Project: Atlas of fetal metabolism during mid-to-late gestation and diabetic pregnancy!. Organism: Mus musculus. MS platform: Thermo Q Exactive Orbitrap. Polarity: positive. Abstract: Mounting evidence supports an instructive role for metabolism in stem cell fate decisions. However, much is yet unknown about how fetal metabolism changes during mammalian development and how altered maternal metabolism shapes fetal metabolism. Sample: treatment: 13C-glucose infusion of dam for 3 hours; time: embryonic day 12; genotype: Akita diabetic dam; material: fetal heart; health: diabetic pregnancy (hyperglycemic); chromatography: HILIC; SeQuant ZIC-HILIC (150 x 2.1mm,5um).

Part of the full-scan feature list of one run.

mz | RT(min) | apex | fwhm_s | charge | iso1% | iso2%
308.064 | 8.32 | 4.9e4 | 16 | - | - | -
188.055 | 8.32 | 4.2e4 | 19 | - | - | -
195.087 | 8.32 | 3.6e4 | 148 | - | - | -
406.089 | 8.32 | 3.3e4 | 13 | - | - | -
134.081 | 8.32 | 3.2e4 | 25 | - | - | -
288.064 | 8.32 | 3.2e4 | 22 | - | - | -
112.051 | 8.32 | 3.1e4 | 16 | - | - | -
212.136 | 8.32 | 3.1e4 | 51 | - | - | -
476.160 | 8.32 | 3.1e4 | 16 | - | - | -
304.099 | 8.32 | 3.0e4 | 13 | - | - | -
156.101 | 8.32 | 2.8e4 | 45 | - | - | -
292.102 | 8.32 | 2.8e4 | 19 | - | - | -
381.078 | 8.32 | 2.7e4 | 19 | - | - | -
519.177 | 8.32 | 2.5e4 | 35 | - | - | -
302.063 | 8.32 | 2.4e4 | 16 | - | - | -
345.131 | 8.32 | 2.1e4 | 13 | - | - | -
161.092 | 8.32 | 2.0e4 | 22 | - | - | -
164.055 | 8.32 | 2.0e4 | 32 | - | - | -
151.086 | 8.32 | 1.1e4 | 41 | - | - | -
431.071 | 8.38 | 1.6e5 | 19 | - | - | -
205.081 | 8.38 | 1.6e5 | 22 | 1 | 11 | -
311.115 | 8.38 | 1.1e5 | 19 | - | - | -
313.122 | 8.38 | 6.0e4 | 19 | - | - | -
156.054 | 8.38 | 4.4e4 | 74 | - | - | -
255.008 | 8.38 | 3.1e4 | 19 | - | - | -
314.126 | 8.38 | 2.9e4 | 19 | - | - | -
504.322 | 8.38 | 2.2e4 | 22 | - | - | -
288.289 | 8.38 | 2.0e4 | 16 | - | - | -
654.330 | 8.38 | 1.9e4 | 35 | - | - | -
157.097 | 8.38 | 1.9e4 | 125 | - | - | -
298.273 | 8.38 | 1.6e4 | 55 | - | - | -
166.097 | 8.38 | 1.6e4 | 61 | - | - | -
310.095 | 8.38 | 1.5e4 | 22 | - | - | -
395.108 | 8.43 | 6.7e4 | 16 | - | - | -
159.112 | 8.43 | 6.6e4 | 75 | - | - | -
347.024 | 8.43 | 4.2e4 | 16 | - | - | -
212.054 | 8.43 | 3.7e4 | 35 | - | - | -
442.184 | 8.43 | 3.1e4 | 19 | - | - | -
791.152 | 8.43 | 2.8e4 | 13 | - | - | -
508.108 | 8.43 | 2.0e4 | 19 | - | - | -
220.081 | 8.43 | 1.8e4 | 38 | - | - | -
210.060 | 8.43 | 1.8e4 | 19 | - | - | -
166.086 | 8.43 | 1.6e4 | 91 | - | - | -
192.050 | 8.43 | 1.5e4 | 19 | - | - | -
178.122 | 8.43 | 1.2e4 | 13 | - | - | -
117.074 | 8.43 | 1.2e4 | 22 | - | - | -
177.054 | 8.43 | 1.1e4 | 32 | - | - | -
630.069 | 8.48 | 1.8e5 | 22 | 1 | 30 | 17
234.024 | 8.48 | 1.4e5 | 19 | - | - | -
819.122 | 8.48 | 9.1e4 | 16 | - | - | -
423.077 | 8.48 | 7.7e4 | 13 | - | - | -
342.068 | 8.48 | 7.4e4 | 19 | - | - | -
172.071 | 8.48 | 7.4e4 | 25 | - | - | -
260.052 | 8.48 | 6.9e4 | 19 | - | - | -
256.094 | 8.48 | 6.0e4 | 32 | - | - | -
628.123 | 8.48 | 5.4e4 | 19 | 1 | 50 | 44
613.103 | 8.48 | 5.0e4 | 19 | - | - | -
216.014 | 8.48 | 3.9e4 | 19 | - | - | -
652.050 | 8.48 | 3.5e4 | 22 | - | - | -
343.122 | 8.48 | 3.3e4 | 22 | - | - | -
290.019 | 8.48 | 3.3e4 | 16 | - | - | -
536.077 | 8.48 | 3.2e4 | 13 | - | - | -
317.064 | 8.48 | 2.6e4 | 32 | - | - | -
169.032 | 8.48 | 2.5e4 | 41 | - | - | -
636.088 | 8.48 | 2.2e4 | 16 | - | - | -
213.040 | 8.48 | 2.1e4 | 13 | - | - | -
633.079 | 8.48 | 2.0e4 | 13 | - | - | -
618.162 | 8.48 | 1.8e4 | 16 | - | - | -
165.113 | 8.48 | 1.6e4 | 135 | - | - | -
646.040 | 8.48 | 1.3e4 | 16 | - | - | -
192.032 | 8.54 | 2.1e5 | 22 | 1 | 14 | 9
204.123 | 8.54 | 1.6e5 | 48 | 1 | 9 | -
423.129 | 8.54 | 1.5e5 | 16 | - | - | -
191.066 | 8.54 | 1.5e5 | 19 | - | - | -
615.152 | 8.54 | 1.4e5 | 19 | 1 | 25 | -
611.097 | 8.54 | 1.3e5 | 19 | 1 | 50 | -
212.084 | 8.54 | 1.2e5 | 142 | - | - | -
614.107 | 8.54 | 1.2e5 | 19 | 1 | 31 | -
256.165 | 8.54 | 1.0e5 | 628 | - | - | -
212.105 | 8.54 | 1.0e5 | 16 | - | - | -
195.042 | 8.54 | 6.5e4 | 22 | - | - | -
212.081 | 8.54 | 5.2e4 | 38 | - | - | -
631.133 | 8.54 | 5.1e4 | 19 | - | - | -
422.034 | 8.54 | 4.0e4 | 16 | - | - | -
212.178 | 8.54 | 3.9e4 | 35 | - | - | -
318.129 | 8.54 | 3.9e4 | 94 | - | - | -
180.086 | 8.54 | 3.6e4 | 51 | - | - | -
138.055 | 8.54 | 3.1e4 | 19 | - | - | -
210.106 | 8.54 | 2.6e4 | 13 | - | - | -
450.126 | 8.54 | 2.2e4 | 25 | - | - | -
212.122 | 8.54 | 2.1e4 | 32 | - | - | -
405.008 | 8.54 | 2.0e4 | 16 | - | - | -
248.149 | 8.54 | 2.0e4 | 13 | - | - | -
185.055 | 8.54 | 1.6e4 | 25 | - | - | -
220.117 | 8.54 | 1.6e4 | 32 | - | - | -
238.179 | 8.54 | 1.4e4 | 618 | - | - | -
282.027 | 8.54 | 1.4e4 | 22 | - | - | -
327.157 | 8.54 | 1.3e4 | 25 | - | - | -
347.166 | 8.54 | 1.3e4 | 16 | - | - | -
255.064 | 8.54 | 1.2e4 | 16 | - | - | -
320.135 | 8.54 | 1.2e4 | 38 | - | - | -
212.090 | 8.59 | 2.2e5 | 42 | - | - | -
212.086 | 8.59 | 1.3e5 | 94 | - | - | -
235.092 | 8.59 | 1.2e5 | 22 | - | - | -
212.129 | 8.59 | 1.1e5 | 22 | - | - | -
212.013 | 8.59 | 8.9e4 | 29 | - | - | -
215.094 | 8.59 | 6.2e4 | 148 | - | - | -
375.043 | 8.59 | 3.8e4 | 16 | - | - | -
300.037 | 8.59 | 3.8e4 | 25 | - | - | -
160.097 | 8.59 | 3.6e4 | 178 | - | - | -
272.087 | 8.59 | 3.4e4 | 19 | - | - | -
257.148 | 8.59 | 3.3e4 | 607 | - | - | -
212.078 | 8.59 | 3.1e4 | 88 | - | - | -
263.007 | 8.59 | 2.2e4 | 13 | - | - | -
563.203 | 8.59 | 1.8e4 | 16 | - | - | -
234.108 | 8.59 | 1.3e4 | 16 | - | - | -
202.107 | 8.59 | 1.1e4 | 16 | - | - | -
428.035 | 8.64 | 1.9e5 | 22 | 1 | 15 | -
353.061 | 8.64 | 1.7e5 | 16 | - | - | -
749.106 | 8.64 | 1.7e5 | 13 | 1 | 31 | 17
382.133 | 8.64 | 5.3e4 | 19 | - | - | -
561.196 | 8.64 | 5.2e4 | 22 | 1 | 45 | -
771.088 | 8.64 | 5.0e4 | 13 | - | - | -
313.174 | 8.64 | 4.6e4 | 423 | - | - | -
276.195 | 8.64 | 4.3e4 | 660 | - | - | -
241.048 | 8.64 | 3.6e4 | 19 | - | - | -
912.104 | 8.64 | 3.6e4 | 13 | - | - | -
262.068 | 8.64 | 3.5e4 | 16 | - | - | -
567.216 | 8.64 | 3.0e4 | 22 | - | - | -
142.086 | 8.64 | 2.3e4 | 601 | - | - | -
141.113 | 8.64 | 2.2e4 | 138 | - | - | -
422.223 | 8.64 | 2.0e4 | 22 | - | - | -
466.060 | 8.64 | 2.0e4 | 13 | - | - | -
175.082 | 8.64 | 1.9e4 | 65 | - | - | -
169.024 | 8.64 | 1.8e4 | 13 | - | - | -
262.102 | 8.69 | 8.3e4 | 25 | - | - | -
890.124 | 8.69 | 5.4e4 | 13 | - | - | -
422.124 | 8.69 | 4.5e4 | 26 | - | - | -
156.098 | 8.69 | 4.2e4 | 49 | - | - | -
142.044 | 8.69 | 3.9e4 | 29 | - | - | -
494.080 | 8.69 | 3.6e4 | 13 | - | - | -
569.054 | 8.69 | 3.0e4 | 19 | - | - | -
156.130 | 8.69 | 3.0e4 | 26 | - | - | -
142.031 | 8.69 | 2.9e4 | 19 | - | - | -
275.170 | 8.69 | 2.8e4 | 19 | - | - | -
541.162 | 8.69 | 2.6e4 | 16 | - | - | -
212.111 | 8.69 | 2.3e4 | 129 | - | - | -
710.071 | 8.69 | 1.7e4 | 13 | - | - | -
347.073 | 8.69 | 1.7e4 | 29 | - | - | -
139.050 | 8.69 | 1.2e4 | 308 | - | - | -
156.088 | 8.69 | 1.2e4 | 46 | - | - | -
315.157 | 8.75 | 2.3e5 | 142 | 1 | 13 | 5
325.091 | 8.75 | 1.8e5 | 22 | - | - | -
343.011 | 8.75 | 7.3e4 | 23 | - | - | -
156.070 | 8.75 | 4.6e4 | 35 | - | - | -
319.160 | 8.75 | 3.9e4 | 16 | - | - | -
261.154 | 8.75 | 2.6e4 | 36 | - | - | -
231.026 | 8.75 | 2.0e4 | 23 | - | - | -
635.150 | 8.75 | 1.9e4 | 16 | - | - | -
193.133 | 8.75 | 1.8e4 | 193 | - | - | -
303.176 | 8.75 | 1.4e4 | 16 | - | - | -
297.095 | 8.75 | 1.3e4 | 16 | - | - | -
312.175 | 8.75 | 1.2e4 | 19 | - | - | -
117.066 | 8.75 | 1.1e4 | 334 | - | - | -
565.082 | 8.80 | 2.3e5 | 19 | 1 | 12 | -
446.045 | 8.80 | 2.1e5 | 19 | 1 | 7 | -
268.102 | 8.80 | 9.6e4 | 22 | - | - | -
587.065 | 8.80 | 9.0e4 | 19 | - | - | -
706.101 | 8.80 | 7.8e4 | 13 | - | - | -
220.003 | 8.80 | 7.3e4 | 33 | - | - | -
494.132 | 8.80 | 5.4e4 | 23 | - | - | -
221.076 | 8.80 | 5.3e4 | 22 | - | - | -
204.134 | 8.80 | 5.3e4 | 23 | - | - | -
466.019 | 8.80 | 5.2e4 | 23 | - | - | -
728.082 | 8.80 | 4.5e4 | 16 | - | - | -
142.007 | 8.80 | 4.3e4 | 23 | - | - | -
290.145 | 8.80 | 3.2e4 | 16 | - | - | -
462.009 | 8.80 | 2.7e4 | 16 | - | - | -
289.161 | 8.80 | 2.6e4 | 36 | - | - | -
143.023 | 8.80 | 2.4e4 | 23 | - | - | -
847.119 | 8.80 | 2.4e4 | 13 | - | - | -
362.018 | 8.80 | 2.1e4 | 20 | - | - | -
312.131 | 8.80 | 2.1e4 | 29 | - | - | -
290.084 | 8.80 | 1.9e4 | 23 | - | - | -
607.038 | 8.80 | 1.9e4 | 16 | - | - | -
120.966 | 8.80 | 1.9e4 | 29 | - | - | -
603.028 | 8.80 | 1.7e4 | 13 | - | - | -
431.090 | 8.80 | 1.3e4 | 20 | - | - | -
321.001 | 8.80 | 1.3e4 | 16 | - | - | -
76.076 | 8.80 | 1.1e4 | 16 | - | - | -
232.140 | 8.85 | 1.2e5 | 23 | 1 | 10 | 23
349.053 | 8.85 | 1.0e5 | 20 | - | - | -
327.008 | 8.85 | 1.0e5 | 26 | - | - | -
212.175 | 8.85 | 1.0e5 | 32 | - | - | -
205.034 | 8.85 | 8.6e4 | 36 | - | - | -
468.028 | 8.85 | 4.5e4 | 23 | - | - | -
490.072 | 8.85 | 4.5e4 | 20 | - | - | -
179.982 | 8.85 | 3.9e4 | 26 | - | - | -
142.071 | 8.85 | 3.3e4 | 26 | - | - | -
364.993 | 8.85 | 3.1e4 | 26 | - | - | -
